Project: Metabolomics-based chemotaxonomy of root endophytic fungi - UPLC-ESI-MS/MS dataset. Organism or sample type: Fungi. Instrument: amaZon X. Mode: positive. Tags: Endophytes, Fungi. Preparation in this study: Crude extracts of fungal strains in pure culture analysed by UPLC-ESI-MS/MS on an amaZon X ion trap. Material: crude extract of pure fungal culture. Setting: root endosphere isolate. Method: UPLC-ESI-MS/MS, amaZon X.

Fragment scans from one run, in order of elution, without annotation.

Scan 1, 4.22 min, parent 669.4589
tall (33-100%)	549.1361,637.0986,651.1327
medium (8-33%)	517.1356,531.1385,532.1339,550.1208,619.0799,638.1002,652.1174
short (0-8%)	373.1378,475.1584,493.0664,507.0851,518.0967,551.1193,620.0501,639.0934

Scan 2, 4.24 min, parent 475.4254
tall (33-100%)	355.0941
medium (8-33%)	239.0719,272.0929,356.0835,357.1082,459.1668
short (0-8%)	209.0378,211.1121,221.0528,240.0121,254.0430,273.0941,274.0617,282.0433,331.0774,337.0711,457.0408,460.2169

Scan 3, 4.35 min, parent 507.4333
tall (33-100%)	331.0789,387.1195,475.1093
medium (8-33%)	304.0939,355.1304,388.0829,457.1108,476.1235,489.1073
short (0-8%)	254.0393,271.0938,272.0458,332.0982,337.0894,369.0952,458.0477,477.0564,490.0770

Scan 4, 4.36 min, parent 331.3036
tall (33-100%)	211.0811
medium (8-33%)	128.0708,212.1146
short (0-8%)	112.0707,113.0217,129.1189,138.0317,204.0324,213.1782

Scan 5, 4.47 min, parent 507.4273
tall (33-100%)	331.1125,387.1111,475.0987,489.1006
medium (8-33%)	211.1001,304.1154,332.1081,337.1016,355.1038,369.1093,388.1403,457.0942,476.1009,490.1158
short (0-8%)	221.0758,272.0955,286.1428,458.2044

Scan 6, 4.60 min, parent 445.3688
tall (33-100%)	242.0681,325.1391
medium (8-33%)	209.0418,244.1011,252.0614,325.9834,327.0840,331.0920,369.0616,382.0843,412.8356,415.1107,425.2365,426.2432,427.1015,428.1294,428.7397,429.0311

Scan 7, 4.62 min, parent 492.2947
tall (33-100%)	364.0308,371.0759,474.1125
medium (8-33%)	255.0452,288.0575,365.0628,372.0878,373.1436,374.0788,392.0484,393.0272,473.1005,475.1125,476.1093
short (0-8%)	336.1040,355.1129,362.9874,456.0840

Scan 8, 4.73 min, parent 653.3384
tall (33-100%)	533.1814,621.1307
medium (8-33%)	357.1876,477.1345,501.1518,502.1747,534.1565,622.0975
short (0-8%)	241.1123,277.8669,427.2262,478.1506,535.0976,589.2421,592.3280,623.1140,634.0162,635.0304

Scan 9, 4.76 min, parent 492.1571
tall (33-100%)	364.0283,371.1177,474.1026,475.1255
medium (8-33%)	346.0673,365.0034,372.1471,373.1129,392.0897,473.1243,476.1492
short (0-8%)	255.0457,288.0778,374.0565,456.1001,468.1929,474.3409,475.9331

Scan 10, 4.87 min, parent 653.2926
tall (33-100%)	533.1174,621.1072
medium (8-33%)	501.1437,534.0920,622.1101,635.1453,636.2011
short (0-8%)	380.0491,485.1415,489.2345,491.1353,502.1288,535.1969,589.0527,590.9901,623.0909,625.5700,634.1264

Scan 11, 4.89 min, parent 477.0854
tall (33-100%)	357.1232
medium (8-33%)	274.1117,355.0989,358.0947
short (0-8%)	240.9925,272.0920,315.0655,331.1124,356.1340,358.2361,359.0789,415.1281,432.0591,433.0792,457.1624,458.0852,459.0719,460.1261

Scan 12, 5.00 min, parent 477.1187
tall (33-100%)	357.1245,433.0831,457.1197,458.1530,459.0841
medium (8-33%)	180.0338,241.0548,294.0760,315.1660,355.0993,358.0492,421.1675,439.1140,440.0358,443.1683,445.1006,460.1031,461.1585

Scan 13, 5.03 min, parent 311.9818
tall (33-100%)	280.0797,281.0402,292.1264
medium (8-33%)	145.0235,180.0230,191.9008,199.9073,206.9401,208.9592,211.9365,225.0491,235.1078,245.0231,255.9572,266.0681,293.1722,294.0587,299.0497

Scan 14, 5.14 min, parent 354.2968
tall (33-100%)	207.9189,289.0212,292.1848,335.0563,336.0529
medium (8-33%)	158.0235,167.0516,177.0842,222.9490,225.9626,253.0531,262.0546,285.9914,291.0845,314.2301,317.9909,333.9880,337.1469

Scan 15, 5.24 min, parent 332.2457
tall (33-100%)	296.1142
medium (8-33%)	180.0376,297.1125
short (0-8%)	136.0311,196.0793,212.0791,213.9609,236.9906,278.0983,282.9987,301.0284,313.2766,313.7442,314.0082,314.1732,315.0523

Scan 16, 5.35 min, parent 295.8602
tall (33-100%)	154.0019,184.0143,277.0498
medium (8-33%)	118.0775,140.0633,157.0400,172.0432,175.1245,176.0247,205.0449,208.0698,211.9923,222.0472,246.0845,268.0540,278.0861
short (0-8%)	195.9914,250.0574

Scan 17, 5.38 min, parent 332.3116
tall (33-100%)	296.0878
medium (8-33%)	180.0354,297.0833,313.1433,314.0764
short (0-8%)	111.0849,137.0844,148.0087,149.0987,167.0464,195.9544,211.0416,213.9912,268.0467,272.9865,283.1885,285.9458,295.1098

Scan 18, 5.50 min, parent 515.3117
tall (33-100%)	377.1572,395.1833,497.1562
medium (8-33%)	261.1211,279.1287,294.1110,312.1075,396.1302,498.1172
short (0-8%)	213.0764,262.1306,276.8683,295.0567,313.1074,331.0862,378.1349,397.2015,499.0847

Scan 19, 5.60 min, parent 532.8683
tall (33-100%)	411.1630,515.1367
medium (8-33%)	295.1001,328.1433,412.1928,516.1393
short (0-8%)	297.1355,312.1727,329.1049,338.1069,367.1550,395.1418,405.1135,413.1945,414.1296,497.1578,513.1761,514.1616

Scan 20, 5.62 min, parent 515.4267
tall (33-100%)	312.1235,395.1581,497.1297
medium (8-33%)	261.1188,279.1254,377.1547,396.2184,498.1574
short (0-8%)	211.0762,249.1246,262.0635,294.1283,313.1176,331.1060,378.1512,397.1888,453.0649,499.1078

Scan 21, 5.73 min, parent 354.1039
tall (33-100%)	178.9290,225.9417,335.0800,336.0762,337.0137
medium (8-33%)	151.0107,165.0259,193.9767,208.9841,214.9380,236.9695,253.1115,285.0241,292.9419,309.0302,319.0854,322.0526,331.1121

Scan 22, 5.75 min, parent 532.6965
tall (33-100%)	515.1667
medium (8-33%)	411.1443,513.0996,514.1646,516.1519
short (0-8%)	312.0955,328.1254,362.1482,371.0681,396.0450,405.1919,412.1361,469.0804,485.1624,487.1275,495.1110,497.0989,501.1472

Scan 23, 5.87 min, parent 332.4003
tall (33-100%)	285.0565,286.0864
medium (8-33%)	214.0184,216.0407,267.0791,296.0716,314.0303
short (0-8%)	146.0937,167.0432,168.9981,185.0199,215.0033,225.0615,268.0544,287.1064,297.1059,313.1517,315.1076

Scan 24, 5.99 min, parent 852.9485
tall (33-100%)	706.3540,707.3308
medium (8-33%)	398.2710,708.3901
short (0-8%)	354.1996,380.3358,399.3181,492.1646,493.3228,560.3094,561.3583,692.3970,748.3816,789.8571,806.9302,810.3347

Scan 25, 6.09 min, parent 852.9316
tall (33-100%)	706.3430,707.3497
medium (8-33%)	398.3167,399.2391,708.3696
short (0-8%)	380.2653,537.1539,560.3041,561.4517,628.0014,708.8683,731.0633,784.2722,788.1683,816.1238,820.0209,840.9907,850.4792

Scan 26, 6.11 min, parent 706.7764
tall (33-100%)	560.2745,642.1272,643.0892
medium (8-33%)	374.1101,390.0313,398.3678,561.3153,644.0667,645.1400
short (0-8%)	345.1141,377.9314,392.0243,399.2924,562.1775,562.3405,587.2179,641.0955,675.1480

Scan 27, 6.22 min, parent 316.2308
tall (33-100%)	269.0782,297.0513,298.0055
medium (8-33%)	180.0000,198.0224,214.1482,251.0767,264.8725,271.0298,282.0973,296.0616,299.0698,313.1206
short (0-8%)	196.1103,252.1310,264.0969,270.1424,272.0450

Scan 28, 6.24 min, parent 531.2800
tall (33-100%)	499.1797,500.1993,515.1583
medium (8-33%)	385.0944,387.0492,413.1678,444.1764,455.1725,456.1864,457.0727,462.1370,473.1514,474.1614,481.2110,486.1582,512.1075,513.0977,514.1271

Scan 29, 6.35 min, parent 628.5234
tall (33-100%)	610.1575
medium (8-33%)	331.0912,490.2057,500.0880,508.2152,510.1247,611.1302,612.1510
short (0-8%)	330.1773,407.1463,425.1621,458.1783,491.1539,501.0626,509.2325,536.1445,561.1238,579.1522

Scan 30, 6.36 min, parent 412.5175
tall (33-100%)	267.0548,334.0170,346.9297,347.9887,368.1616,395.1495,396.2332,397.1707
medium (8-33%)	173.0159,335.0609,347.0817,376.0140,383.2323,392.8876,393.9991,397.3507,398.2929,410.8019

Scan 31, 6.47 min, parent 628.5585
tall (33-100%)	331.0817,543.1727,591.1266,609.1339,610.1617,611.2145,612.1228
medium (8-33%)	314.1199,325.1008,336.0947,472.9945,490.1033,581.0315,589.1125,592.1255,593.1161,596.1747,597.0708

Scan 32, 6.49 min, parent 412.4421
tall (33-100%)	293.0497,301.2319,312.0305,375.1077,381.0921,383.0922,393.1624,394.1005,395.1353
medium (8-33%)	209.0217,239.8573,273.2320,281.0149,285.1952,322.8390,339.0455,353.1109,396.2123

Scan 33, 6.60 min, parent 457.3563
tall (33-100%)	421.2450,439.2216,440.1414
medium (8-33%)	231.0275,267.0710,295.1218,312.0712,319.1543,337.1765,357.2135,361.2329,396.1130,403.1677,413.2006,422.2044,423.2620,438.1840,441.2001

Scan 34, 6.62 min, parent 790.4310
tall (33-100%)	507.1135,642.0405,662.0823,670.2386,743.2048,770.1805,771.2183,772.1984
medium (8-33%)	331.0666,508.1637,616.0436,643.0324,644.0396,660.0632,663.0982,668.1582,744.2253,773.1707

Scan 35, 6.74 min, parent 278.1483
tall (33-100%)	204.0474,205.0761,218.0324,228.0634,229.0387,246.0819,247.0213
medium (8-33%)	124.1022,149.0460,159.0348,175.1221,176.0995,177.0279,187.0693,190.0637,200.1002,223.0248,248.1136

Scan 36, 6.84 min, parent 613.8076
tall (33-100%)	331.0818
medium (8-33%)	328.1538,332.0846
short (0-8%)	180.0259,211.0645,250.1613,268.1461,280.1024,309.9889,329.0945,459.0942,477.1095,494.1522,495.1102,578.1642,595.1354,596.1138,597.2153

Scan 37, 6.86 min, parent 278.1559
tall (33-100%)	121.0641,190.0417,204.1132,205.0627,219.1033,247.0665,259.1592,266.9072
medium (8-33%)	141.9596,144.9955,157.0442,164.1787,177.0809,200.1412,201.2408,218.8676,245.0699,246.1871

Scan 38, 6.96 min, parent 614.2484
tall (33-100%)	328.1462,331.0995,595.1265
medium (8-33%)	211.1285,250.0767,268.1046,310.1173,329.1293,332.0770,350.0873,459.1449,495.1028,529.1700,563.2258,577.1257,578.0992,579.1436,596.0773

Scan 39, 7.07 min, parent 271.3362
tall (33-100%)	118.9906,129.9588,149.8345,194.9901,210.9568,252.0532,253.0210,253.1493
short (0-8%)	241.9062

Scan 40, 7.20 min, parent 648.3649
tall (33-100%)	391.8838
medium (8-33%)	334.9528,361.8900,364.9655,392.8402
short (0-8%)	281.8620,310.8840,319.9326,332.9340,333.9199,335.9330,362.8778,365.9168,390.9374,393.8419,460.9969,489.0064,519.9109

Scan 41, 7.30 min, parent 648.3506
tall (33-100%)	391.9085
medium (8-33%)	334.9137,364.9256,392.9099
short (0-8%)	211.8874,280.1266,282.8902,307.9720,310.9177,311.9265,333.8982,335.9232,351.9304,361.9529,362.9116,390.8377,393.9862,617.0269

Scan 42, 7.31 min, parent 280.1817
tall (33-100%)	180.0246
medium (8-33%)	153.0173,182.0667
short (0-8%)	120.0632,148.0268,150.0708,154.0450,161.0530,167.9941,181.0258,188.0169,225.9906,230.1171,231.0574,247.8980,249.0579,252.1326,262.1439

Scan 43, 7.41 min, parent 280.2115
tall (33-100%)	180.0376
medium (8-33%)	153.0229,181.0161,182.0177
short (0-8%)	120.1081,123.0634,125.1023,147.9899,149.0217,150.0508,154.0103,165.1147,230.0456,231.1103,238.0241,248.0495,249.0964,252.1309

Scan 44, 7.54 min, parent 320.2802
tall (33-100%)	290.0508
medium (8-33%)	161.9509,189.9852,291.0467
short (0-8%)	160.9826,163.0077,192.1470,272.0556,301.2718,303.9809

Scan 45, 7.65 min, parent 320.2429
tall (33-100%)	290.0767
medium (8-33%)	161.9821,190.0092,291.0850
short (0-8%)	150.1108,160.9963,191.9848,218.1111,272.0710,273.1377,289.0627,301.0925

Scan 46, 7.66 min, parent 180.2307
tall (33-100%)	120.0646,152.9871,155.8625
medium (8-33%)	121.1154,134.1783,138.9909,148.1108,149.0204,149.9218,151.1151,153.1911,160.0219,165.0218
short (0-8%)	160.9232

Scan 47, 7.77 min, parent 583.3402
tall (33-100%)	280.0848,298.0776,316.1074,447.1366,467.1074,565.1351
medium (8-33%)	180.0449,250.0380,299.1011,317.0286,431.1074,449.1706,465.1479,529.1542,547.1263,564.0746,565.6202,566.0916

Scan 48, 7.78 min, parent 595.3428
tall (33-100%)	310.0800,328.1189,477.2151,577.1771
medium (8-33%)	180.0465,250.0310,280.0807,298.0526,329.1251,403.1027,459.1471,559.2439,578.1704
short (0-8%)	311.0823,359.0613,412.1272,478.1051,541.2195

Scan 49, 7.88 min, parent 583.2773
tall (33-100%)	298.1298,447.1350,466.1204,565.1991
medium (8-33%)	180.0233,280.1545,299.1392,429.1594,446.1442,448.1080,449.2014,464.1504,465.1399,467.0682,529.1780,547.1725,548.1633,564.1066

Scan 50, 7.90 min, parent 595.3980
tall (33-100%)	259.0717,277.0454,320.0475,477.1713,577.1293
medium (8-33%)	235.0124,276.0625,321.0518,328.1040,445.1630,478.0446,479.0915,495.1570,545.0834,546.2208,558.2295,576.0738,578.1547

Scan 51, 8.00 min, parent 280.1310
tall (33-100%)	180.0154
medium (8-33%)	153.0065,182.0147
short (0-8%)	120.0734,121.0708,125.0915,138.0389,148.0847,150.0939,188.0189,189.0106,207.1385,230.0476,236.1995,248.1325,249.0599,252.1184,262.0236

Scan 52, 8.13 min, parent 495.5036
tall (33-100%)	387.1568,388.1382,441.1083,450.0899,477.1843,479.1981
medium (8-33%)	299.0707,322.8550,334.9296,336.0966,368.0261,376.1248,460.2042,463.0630,464.0525,466.2361,476.0290,478.2754

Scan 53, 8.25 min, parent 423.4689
tall (33-100%)	295.0634,351.0493,369.1078,405.1654
medium (8-33%)	189.0843,222.9652,223.1590,237.0488,243.2395,248.1166,277.0629,283.0799,331.8976,336.0530,341.0994,349.1159,406.0294
short (0-8%)	370.0217

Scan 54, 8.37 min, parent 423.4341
tall (33-100%)	405.1790
medium (8-33%)	243.0574,251.0764,263.0015,295.1245,311.1516,325.1396,349.0709,351.0545,363.0266,369.0943,387.2390,392.0476,404.1465,406.2101
short (0-8%)	277.1758,321.1227,407.1714

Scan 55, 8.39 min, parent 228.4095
tall (33-100%)	171.0844,191.1782,209.1703
medium (8-33%)	139.9601,192.2087
short (0-8%)	185.0441

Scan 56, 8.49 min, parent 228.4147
tall (33-100%)	209.1300
medium (8-33%)	125.1156,134.9559,135.1301,149.1156,175.1155,181.0107,191.1684,195.0220,209.9282
short (0-8%)	121.1150,139.0840,145.1781,162.0216,185.0216,202.0218,211.9595,225.2092

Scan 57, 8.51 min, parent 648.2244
tall (33-100%)	368.0674
medium (8-33%)	350.0648,369.0808,391.8962
short (0-8%)	292.0586,334.9149,351.1069,352.1069,361.8864,364.9856,370.0899,392.9447,393.9260,530.7662,603.2023,612.3340,617.1625,630.1525

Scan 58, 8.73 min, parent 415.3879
tall (33-100%)	119.1024
medium (8-33%)	127.0835,133.0653,277.0438,279.0523,295.0414,397.1565
short (0-8%)	115.0364,117.0840,120.0282,145.0809,150.9102,152.1082,247.0264,259.0078,361.0845,378.3678,405.4280

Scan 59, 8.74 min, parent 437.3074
tall (33-100%)	303.0475
medium (8-33%)	243.0408,261.0593,279.1083,281.0730,282.1727,297.1151,351.0209,361.1869,362.1827,390.1735,396.9117,403.1918,417.1613,418.1797,419.2246,420.1180,421.2306

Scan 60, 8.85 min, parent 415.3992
tall (33-100%)	119.0797
medium (8-33%)	120.0773,133.0273,279.0630,295.0061,396.1956,397.1708
short (0-8%)	117.1092,154.9282,247.0069,259.1690,277.0603,331.1473,354.9930,359.0166,395.9106,396.6700,398.2151

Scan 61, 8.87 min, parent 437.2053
tall (33-100%)	279.1125,417.1679,418.2211,419.2234
medium (8-33%)	187.0703,253.0652,280.1039,281.1004,283.1186,303.0474,389.2562,391.0543,399.1405,401.1683,402.1306,403.2339,420.1661,421.1759

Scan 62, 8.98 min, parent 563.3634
tall (33-100%)	519.2535,547.1292
medium (8-33%)	270.0847,304.0533,324.2065,380.1469,417.2357,419.4918,433.9594,446.8142,447.2052,464.9842,466.1470,483.8343,491.0404,520.1987,529.0983,545.2200

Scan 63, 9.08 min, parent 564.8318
tall (33-100%)	429.1550,447.1363,547.1616
medium (8-33%)	285.0641,403.1120,411.1707,430.1440,448.0934,519.1622,529.1926,548.1704
short (0-8%)	298.1058,311.0580,312.0341,329.0521,385.0968,511.2199,530.1869

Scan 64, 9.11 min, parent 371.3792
tall (33-100%)	268.2888,312.2627
medium (8-33%)	138.1237,229.1203,259.1972,269.9908,277.2567,300.1879,314.0811,328.0668,329.0658,335.2083,336.2783,341.0654,349.3741,352.1418,353.0879,354.1468

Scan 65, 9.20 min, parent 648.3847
tall (33-100%)	391.9163
medium (8-33%)	334.8974,361.8762,364.9585,392.9045
short (0-8%)	283.9130,310.8097,319.9619,321.8983,331.9159,332.9169,333.9298,362.8925,365.9732,393.8674,489.0286,519.9261,520.9764

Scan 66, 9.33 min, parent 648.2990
tall (33-100%)	391.9164,393.1063,628.2482,629.1923
medium (8-33%)	333.9447,334.9002,349.1661,351.0209,353.1348,361.9265,364.8967,407.9243,498.1052,508.2278,598.2100,619.0740,630.1198,631.1478

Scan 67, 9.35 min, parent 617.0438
tall (33-100%)	320.0546
medium (8-33%)	290.1039,318.1233,321.0667,360.0648
short (0-8%)	317.1176,318.9210,430.2056,457.0489,491.0875,499.3014,513.0265,570.1730,585.0911,597.1898,598.2622,600.0946,608.1272

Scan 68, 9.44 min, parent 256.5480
tall (33-100%)	231.2116,237.1894
medium (8-33%)	107.1155,142.1151,143.1042,156.0222,158.1145,165.9904,190.9908,219.1470,221.1465,229.1781,236.8654,245.9591
short (0-8%)	102.0483,147.9892,212.1104,214.0484

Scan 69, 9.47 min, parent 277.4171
tall (33-100%)	107.0777,121.1330,145.0346,149.0354,161.1498,175.0723,207.0560,217.1134,220.0641,221.0508,231.1242,241.1379,244.9895,259.1575
medium (8-33%)	150.1466,151.0175,157.0811,252.9654

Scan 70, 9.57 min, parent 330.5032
tall (33-100%)	294.2361,312.2416
medium (8-33%)	268.1314,313.2593
short (0-8%)	135.0218,187.0201,256.1155,265.2415,271.0530,282.1156,283.2553,287.1470,295.2785,300.1466

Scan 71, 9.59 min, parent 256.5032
tall (33-100%)	101.1156,123.0844,179.2090,185.2405,199.1156,219.1040,226.9594,231.8522,237.1966,240.1786,243.9280
medium (8-33%)	111.0843,212.2402,213.1146,233.8808,238.9584,249.9595,254.7408

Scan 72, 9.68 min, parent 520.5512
tall (33-100%)	184.0247,502.3273
medium (8-33%)	503.2255
short (0-8%)	184.9687,186.1957,503.4271,504.3472

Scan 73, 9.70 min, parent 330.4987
tall (33-100%)	292.9127,294.2274,312.1796
medium (8-33%)	121.1299,122.8969,134.9592,141.0218,172.0208,188.8036,207.0581,228.9815,238.2173,271.9435,272.1849,309.1476,311.1192,313.0242,313.2538

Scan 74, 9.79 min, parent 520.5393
tall (33-100%)	184.0307,502.2651,503.2216
short (0-8%)	185.0659,431.2262,500.0150,501.3831,504.2501
